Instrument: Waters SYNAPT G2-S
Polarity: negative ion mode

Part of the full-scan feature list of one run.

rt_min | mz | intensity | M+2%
0.96 | 571.316 | 1.9e2 | -
0.96 | 295.184 | 1.8e2 | -
0.96 | 185.970 | 1.6e2 | -
0.96 | 229.956 | 1.4e2 | -
1.04 | 237.080 | 1.5e2 | -
1.04 | 377.151 | 1.3e2 | -
1.04 | 69.008 | 1.1e2 | -
1.09 | 187.946 | 3.7e2 | -
1.09 | 514.298 | 3.4e2 | -
1.09 | 290.138 | 1.7e2 | -
1.09 | 212.887 | 1.5e2 | -
1.09 | 473.286 | 1.4e2 | -
1.09 | 199.033 | 1.3e2 | -
1.14 | 441.284 | 1.9e2 | -
1.14 | 168.038 | 1.8e2 | -
1.14 | 251.061 | 1.8e2 | -
1.14 | 245.086 | 1.5e2 | -
1.14 | 311.147 | 1.4e2 | -
1.14 | 143.997 | 1.4e2 | -
1.14 | 155.081 | 1.2e2 | -
1.19 | 187.942 | 3.0e2 | -
1.19 | 387.103 | 2.8e2 | -
1.19 | 253.082 | 1.7e2 | -
1.19 | 224.060 | 1.6e2 | -
1.19 | 208.031 | 1.5e2 | -
1.19 | 179.044 | 1.5e2 | -
1.19 | 377.157 | 1.4e2 | -
1.19 | 471.307 | 1.0e2 | -
1.24 | 383.177 | 2.4e2 | -
1.24 | 189.939 | 1.9e2 | -
1.24 | 967.591 | 1.8e2 | -
1.24 | 398.218 | 1.7e2 | -
1.24 | 327.121 | 1.7e2 | -
1.29 | 178.956 | 3.2e2 | -
1.29 | 159.985 | 2.4e2 | -
1.29 | 1063.551 | 2.3e2 | -
1.29 | 347.113 | 2.1e2 | -
1.29 | 181.024 | 1.7e2 | -
1.29 | 579.206 | 1.6e2 | -
1.29 | 130.994 | 1.4e2 | -
